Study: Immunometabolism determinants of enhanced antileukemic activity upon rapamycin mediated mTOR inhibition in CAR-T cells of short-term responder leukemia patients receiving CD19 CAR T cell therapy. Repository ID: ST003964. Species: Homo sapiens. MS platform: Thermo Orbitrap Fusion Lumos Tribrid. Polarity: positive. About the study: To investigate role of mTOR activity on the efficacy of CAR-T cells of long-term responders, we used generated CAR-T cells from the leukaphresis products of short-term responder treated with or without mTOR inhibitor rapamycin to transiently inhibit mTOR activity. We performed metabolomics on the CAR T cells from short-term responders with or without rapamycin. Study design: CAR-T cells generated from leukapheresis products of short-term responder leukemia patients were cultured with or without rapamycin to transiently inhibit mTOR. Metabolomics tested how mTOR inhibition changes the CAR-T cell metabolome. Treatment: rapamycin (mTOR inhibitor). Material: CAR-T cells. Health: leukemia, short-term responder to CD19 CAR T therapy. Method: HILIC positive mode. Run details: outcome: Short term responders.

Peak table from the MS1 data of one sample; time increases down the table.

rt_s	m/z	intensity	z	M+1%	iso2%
322	99.055	6.1e5	-	-	-
322	772.621	3.8e5	-	-	-
322	109.076	2.4e5	-	-	-
322	168.983	1.1e5	-	-	-
323	81.045	8.3e5	-	-	-
323	774.637	2.9e5	-	-	-
323	773.625	2.1e5	-	-	-
323	866.553	1.5e5	-	-	-
323	208.999	1.2e5	-	-	-
324	816.645	5.5e5	-	-	-
324	780.553	3.7e5	1	57	-
324	803.635	2.2e5	-	-	-
324	212.165	1.5e5	-	-	-
324	800.615	5.6e5	-	-	-
324	770.603	5.0e5	1	39	-
324	798.599	3.8e5	1	49	-
324	473.265	1.5e5	-	-	-
324	217.015	1.3e5	-	-	-
325	432.280	1.3e5	-	-	-
326	129.102	1.4e5	-	-	-
326	157.134	1.8e5	-	-	-
326	72.081	1.4e5	-	-	-
326	270.109	1.3e5	-	-	-
326	200.128	1.1e5	-	-	-
327	86.060	1.2e6	-	-	-
327	137.046	1.1e6	-	-	-
327	100.076	6.5e5	-	-	-
327	717.561	1.8e5	-	-	-
327	102.135	1.7e5	-	-	-
327	485.286	1.3e5	-	-	-
327	218.211	1.1e5	-	-	-
327	336.202	1.1e5	-	-	-
327	97.076	6.8e5	-	-	-
327	801.619	2.8e5	-	-	-
327	102.133	2.8e5	-	-	-
327	87.511	1.3e5	-	-	-
327	214.988	1.3e5	-	-	-
327	346.132	1.2e5	-	-	-
328	802.630	3.9e5	-	-	-
328	740.557	3.0e5	-	-	-
328	364.261	2.9e5	-	-	-
328	584.512	2.8e5	-	-	-
328	80.503	1.6e5	-	-	-
328	765.563	1.4e5	-	-	-
328	121.966	1.4e6	-	-	-
328	103.955	1.3e6	-	-	-
328	502.292	1.2e5	-	-	-
328	312.363	1.2e5	-	-	-
328	99.044	1.2e5	-	-	-
329	445.120	1.7e5	-	-	-
329	775.641	1.7e5	-	-	-
330	111.055	7.5e5	-	-	-
330	87.624	2.7e5	-	-	-
330	87.400	2.4e5	-	-	-
330	87.625	1.7e5	-	-	-
330	836.615	1.5e5	-	-	-
330	262.192	1.5e5	-	-	-
330	473.265	1.3e5	-	-	-
330	87.737	1.2e5	-	-	-
330	583.509	5.6e5	-	-	-
330	628.195	2.1e5	-	-	-
330	218.154	1.4e5	-	-	-
331	81.045	7.9e5	-	-	-
331	146.118	2.3e5	-	-	-
331	269.101	1.4e5	-	-	-
331	209.117	1.3e5	-	-	-
331	80.504	1.3e5	-	-	-
331	111.055	7.4e5	-	-	-
331	111.092	3.2e5	-	-	-
331	87.401	1.4e5	-	-	-
331	364.142	1.4e5	-	-	-
331	87.735	1.3e5	-	-	-
331	299.062	1.2e5	-	-	-
331	139.075	1.1e5	-	-	-
332	178.288	3.6e5	-	-	-
332	113.060	1.2e5	-	-	-
332	354.337	1.2e5	-	-	-
332	94.065	1.1e5	-	-	-
333	755.575	2.8e5	1	54	-
333	197.128	2.0e5	-	-	-
333	731.607	1.4e5	-	-	-
333	162.969	1.3e5	-	-	-
334	791.627	4.8e5	-	-	-
334	424.363	1.7e5	-	-	-
334	115.123	1.7e5	-	-	-
334	256.264	1.4e5	-	-	-
334	86.060	1.2e6	-	-	-
334	139.123	8.1e5	-	-	-
334	772.584	6.8e5	1	46	-
334	452.395	1.3e5	-	-	-
334	346.132	1.1e5	-	-	-
335	111.055	8.8e5	-	-	-
335	776.609	4.1e5	-	-	-
335	722.511	4.0e5	1	39	-
335	302.306	1.5e5	-	-	-
335	100.076	7.2e5	-	-	-
335	344.228	2.1e5	-	-	-
336	103.955	1.1e6	-	-	-
336	138.043	1.1e6	-	-	-
336	104.992	2.7e5	-	-	-
